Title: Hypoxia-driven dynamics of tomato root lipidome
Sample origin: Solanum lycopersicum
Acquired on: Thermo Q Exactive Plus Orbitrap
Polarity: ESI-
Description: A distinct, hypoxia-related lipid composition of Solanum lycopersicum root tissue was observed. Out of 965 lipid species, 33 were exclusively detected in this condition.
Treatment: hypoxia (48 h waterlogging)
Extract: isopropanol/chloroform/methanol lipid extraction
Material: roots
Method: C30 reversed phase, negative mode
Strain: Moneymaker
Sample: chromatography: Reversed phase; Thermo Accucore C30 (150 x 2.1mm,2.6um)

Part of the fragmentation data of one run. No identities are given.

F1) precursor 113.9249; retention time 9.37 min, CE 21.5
68.994:100
69.998:90
113.925:67
97.930:7

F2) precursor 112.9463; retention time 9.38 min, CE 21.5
68.994:100

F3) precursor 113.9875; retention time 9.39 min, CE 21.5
68.994:100
69.998:74
113.987:18
97.930:7

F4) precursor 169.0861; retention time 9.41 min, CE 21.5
125.096:100
169.086:32
107.969:6
88.922:6

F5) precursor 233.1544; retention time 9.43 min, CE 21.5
233.154:100
134.932:2
70.944:2
96.022:2
161.068:2
80.946:2

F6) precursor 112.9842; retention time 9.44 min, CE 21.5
68.994:100
112.984:10

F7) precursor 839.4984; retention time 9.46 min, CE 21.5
839.502:100
821.425:5
61.987:4
470.575:3
167.846:3
320.227:3

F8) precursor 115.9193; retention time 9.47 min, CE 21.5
115.919:100
99.924:11

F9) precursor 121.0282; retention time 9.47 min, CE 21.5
121.028:100
71.160:9
71.164:9
94.029:5
75.062:3
96.750:3
87.402:3

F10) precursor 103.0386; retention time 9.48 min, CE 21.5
57.033:100
100.924:50
103.039:47
59.049:28

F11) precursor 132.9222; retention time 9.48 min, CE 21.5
115.919:100
132.922:26
100.932:7
116.919:6

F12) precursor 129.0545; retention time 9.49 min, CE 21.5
71.162:100
85.028:31
109.036:24
129.055:24
102.195:18

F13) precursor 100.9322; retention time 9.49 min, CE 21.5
100.932:100
91.000:2

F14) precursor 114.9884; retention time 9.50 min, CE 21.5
99.924:100
68.994:79
97.930:10
114.989:8
112.093:7
60.920:6
52.926:6

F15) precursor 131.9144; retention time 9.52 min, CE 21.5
115.919:100
99.924:17
100.932:5

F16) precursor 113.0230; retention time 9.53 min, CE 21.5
68.994:100

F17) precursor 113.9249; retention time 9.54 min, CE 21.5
68.994:100
69.998:97
113.925:63
97.930:5

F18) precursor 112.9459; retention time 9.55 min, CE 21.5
68.994:100

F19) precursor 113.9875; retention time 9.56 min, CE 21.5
68.994:100
69.998:82
113.988:19
97.930:7

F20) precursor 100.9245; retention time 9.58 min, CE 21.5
100.925:100
93.914:3

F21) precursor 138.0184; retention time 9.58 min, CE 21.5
138.018:100
108.020:8
120.908:7
96.060:7
112.089:6

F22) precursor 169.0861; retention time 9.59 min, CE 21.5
125.096:100
71.165:22
169.086:22
71.161:14
73.131:8
87.352:8
125.060:8
126.542:8
57.504:7
54.382:7

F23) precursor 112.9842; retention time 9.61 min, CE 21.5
68.994:100
112.984:10

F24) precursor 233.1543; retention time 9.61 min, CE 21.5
233.154:100
83.048:1
51.990:1

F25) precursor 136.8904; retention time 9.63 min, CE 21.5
136.891:100
93.033:9
93.044:5
51.008:3

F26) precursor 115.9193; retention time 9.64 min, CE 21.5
115.919:100
99.924:10

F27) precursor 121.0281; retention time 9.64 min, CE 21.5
121.028:100
94.028:3
71.970:3

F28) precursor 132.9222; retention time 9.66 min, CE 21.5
115.919:100
132.922:20
100.932:5
116.920:4

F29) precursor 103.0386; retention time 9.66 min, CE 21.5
57.033:100
103.039:46
100.925:46
99.925:33
59.049:30

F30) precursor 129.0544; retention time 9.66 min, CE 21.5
129.055:100
85.028:82
99.924:61

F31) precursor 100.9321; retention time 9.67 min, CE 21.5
100.932:100
83.001:1
82.988:1

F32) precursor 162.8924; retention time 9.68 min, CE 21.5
162.892:100
118.991:10
101.922:6
118.922:5
119.049:4

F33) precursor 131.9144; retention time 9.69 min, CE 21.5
115.919:100
99.924:13
70.587:9
100.932:4

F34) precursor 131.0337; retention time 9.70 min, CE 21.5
113.925:100
99.924:59
87.044:24
131.034:15
85.064:12

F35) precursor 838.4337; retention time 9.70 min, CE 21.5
838.433:100
820.422:14
468.158:6
802.408:4
226.933:3
473.004:3
455.651:3
137.108:3
178.997:3
141.112:3

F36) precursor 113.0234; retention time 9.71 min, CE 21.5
68.994:100

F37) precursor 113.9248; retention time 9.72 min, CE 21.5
113.925:100
68.994:65
69.998:65
97.930:10

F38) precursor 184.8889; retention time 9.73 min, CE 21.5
156.894:100
140.899:65
141.091:27
184.889:23

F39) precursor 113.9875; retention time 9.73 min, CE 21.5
68.994:100
69.998:95
97.930:18
113.988:18
59.049:4

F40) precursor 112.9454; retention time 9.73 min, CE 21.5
68.994:100

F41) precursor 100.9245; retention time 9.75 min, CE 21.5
100.925:100
70.491:14

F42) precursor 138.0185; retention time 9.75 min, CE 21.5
138.018:100
97.265:13
108.020:8
96.350:6
101.495:5
110.433:5

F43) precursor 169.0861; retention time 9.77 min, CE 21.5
125.096:100
169.086:45
71.049:10
125.059:9
72.996:8

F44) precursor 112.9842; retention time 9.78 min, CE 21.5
68.994:100
112.984:10

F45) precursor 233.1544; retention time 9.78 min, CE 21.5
233.154:100
188.941:2
165.065:1
150.019:1
67.079:1

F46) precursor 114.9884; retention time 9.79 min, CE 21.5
99.924:100
68.994:52
97.930:10
114.988:5
54.048:5
54.051:4

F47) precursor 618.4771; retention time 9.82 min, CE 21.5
618.476:100
526.701:3
476.838:3
590.074:3
294.735:3
78.896:3
135.164:2

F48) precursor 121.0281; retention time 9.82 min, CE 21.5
121.028:100
97.264:7
60.394:3
100.049:3

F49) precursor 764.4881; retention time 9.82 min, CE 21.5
764.487:100
279.233:68
277.217:62
731.487:4
359.290:4
84.945:4
123.124:3
76.088:3

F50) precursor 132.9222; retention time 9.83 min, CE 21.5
115.919:100
132.922:19
100.932:5

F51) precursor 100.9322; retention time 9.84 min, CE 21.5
100.932:100
53.033:1

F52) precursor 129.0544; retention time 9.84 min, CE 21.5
70.794:100
85.028:26

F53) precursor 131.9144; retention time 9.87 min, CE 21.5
115.919:100
99.924:18
100.932:9

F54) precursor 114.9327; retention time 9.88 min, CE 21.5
114.933:100
99.924:70
68.994:50
97.930:6
71.049:4
61.003:4
61.068:3
91.918:3
52.902:3

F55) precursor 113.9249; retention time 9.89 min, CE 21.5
68.994:100
113.925:97
69.998:92
97.930:15
59.049:4

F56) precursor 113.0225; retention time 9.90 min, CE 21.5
68.994:100

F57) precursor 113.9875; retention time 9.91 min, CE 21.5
68.994:100
69.998:89
113.988:23
70.894:13
97.930:9
70.890:4

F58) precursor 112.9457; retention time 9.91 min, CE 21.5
68.994:100

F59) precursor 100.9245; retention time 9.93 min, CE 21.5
100.932:100
100.924:49
99.924:39
100.960:1
101.022:1

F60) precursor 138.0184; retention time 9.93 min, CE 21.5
138.018:100
70.230:32
70.225:17
108.020:7
100.236:6
63.527:6
80.271:5
90.172:5

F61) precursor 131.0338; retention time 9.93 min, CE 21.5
113.925:100
99.924:87
87.043:49
131.034:21
85.064:19
126.048:13
129.111:12

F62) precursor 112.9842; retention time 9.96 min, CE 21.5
68.994:100
112.984:11

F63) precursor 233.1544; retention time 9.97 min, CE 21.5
233.154:100
83.048:2
197.068:2
57.919:1

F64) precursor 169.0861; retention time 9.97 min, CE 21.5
125.096:100
169.086:32
125.059:15
71.049:9
59.075:8

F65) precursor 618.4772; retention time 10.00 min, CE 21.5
618.477:100
481.845:2
557.439:2
163.052:2

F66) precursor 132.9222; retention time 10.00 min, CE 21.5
115.919:100
132.922:21
100.932:6
116.919:4

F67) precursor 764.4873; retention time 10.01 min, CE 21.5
764.488:100
279.233:75
277.217:68
84.945:5
502.260:4
415.227:3

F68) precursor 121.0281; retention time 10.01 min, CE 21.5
121.028:100
68.999:90

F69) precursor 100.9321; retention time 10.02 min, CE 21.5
100.932:100
70.616:3
70.620:2

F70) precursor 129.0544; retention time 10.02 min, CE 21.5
129.054:100
97.269:84
97.264:64
85.028:56
76.372:45
73.814:41
55.309:40
50.254:37
116.490:37
51.681:36

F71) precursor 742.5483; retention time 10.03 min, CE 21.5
742.551:100
71.162:20
113.023:9
71.165:8
82.507:6
353.446:6
61.427:5
188.839:5
66.607:5
236.451:5

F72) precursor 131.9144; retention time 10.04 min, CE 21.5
115.919:100
99.924:12
100.932:5

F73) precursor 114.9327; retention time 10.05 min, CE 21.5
114.933:100
99.924:81
68.994:31
97.930:8

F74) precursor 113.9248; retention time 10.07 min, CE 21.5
113.925:100
68.994:94
69.998:82
97.930:7

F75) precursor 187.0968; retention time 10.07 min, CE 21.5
187.097:100
125.096:46
158.892:24
159.893:21
143.898:15
113.925:9
142.897:8
99.924:7
142.929:5
63.970:4

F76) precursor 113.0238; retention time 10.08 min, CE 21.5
68.994:100

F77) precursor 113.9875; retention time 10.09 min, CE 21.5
68.994:100
69.998:88
113.988:21
97.930:15

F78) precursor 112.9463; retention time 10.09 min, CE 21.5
68.994:100

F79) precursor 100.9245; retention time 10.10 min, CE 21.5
100.924:100
50.971:1
97.082:1

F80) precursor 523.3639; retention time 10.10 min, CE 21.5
454.170:100
314.810:84
175.126:83
352.848:81

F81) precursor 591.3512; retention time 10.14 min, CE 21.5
112.984:100
68.994:13
504.670:10
214.884:9
228.823:8
91.962:8
207.182:8
272.829:7

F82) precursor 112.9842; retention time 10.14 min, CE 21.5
68.994:100
112.984:10

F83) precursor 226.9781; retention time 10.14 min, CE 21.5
112.984:100
68.994:8
70.158:6
70.162:5

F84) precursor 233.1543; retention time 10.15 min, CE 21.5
233.154:100
179.156:2
83.049:2
231.081:1
157.883:1
74.004:1

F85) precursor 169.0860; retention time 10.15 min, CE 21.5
125.096:100
169.086:29
125.059:9
89.097:7
71.048:6

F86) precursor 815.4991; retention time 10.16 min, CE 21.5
815.499:100
744.570:3
175.836:3
237.801:2
147.160:2

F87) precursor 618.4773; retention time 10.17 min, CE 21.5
618.477:100
212.029:2
96.879:2
59.913:1

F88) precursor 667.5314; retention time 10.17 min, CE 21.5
667.532:100
205.159:51
464.868:3
95.024:3
58.890:3

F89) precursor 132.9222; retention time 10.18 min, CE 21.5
115.919:100
132.922:23
100.932:5
116.920:4

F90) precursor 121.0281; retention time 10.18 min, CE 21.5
121.028:100
107.109:3
84.951:3
55.050:3
60.985:3

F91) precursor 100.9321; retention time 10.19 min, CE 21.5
100.932:100
68.997:13
69.001:8
80.939:1

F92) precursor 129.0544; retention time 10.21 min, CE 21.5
129.055:100
99.924:91
85.028:83
101.023:56
75.050:55

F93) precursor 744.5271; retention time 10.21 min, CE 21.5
698.521:100
518.461:24
89.023:17
119.033:17
71.012:7
536.472:7
365.815:6
59.012:6
101.023:5
113.023:5

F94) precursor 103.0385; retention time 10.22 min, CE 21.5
57.033:100
100.924:60
103.038:51
59.049:24
83.943:15

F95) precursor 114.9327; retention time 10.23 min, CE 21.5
114.933:100
99.924:74
68.994:45
97.930:13

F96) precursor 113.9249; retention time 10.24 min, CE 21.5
113.925:100
68.994:95
69.998:81
97.930:8

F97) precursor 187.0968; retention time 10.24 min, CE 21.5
187.097:100
125.096:41
159.892:21
158.892:19
143.898:15
142.897:11
113.924:8
115.919:5
99.924:5
52.968:4

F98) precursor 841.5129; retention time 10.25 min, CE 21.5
841.514:100
781.526:6
279.234:3
259.246:2
515.136:2
239.755:2
201.944:1

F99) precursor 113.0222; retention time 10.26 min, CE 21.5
68.994:100

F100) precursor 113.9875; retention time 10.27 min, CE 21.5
68.994:100
69.998:93
113.988:21
97.930:9
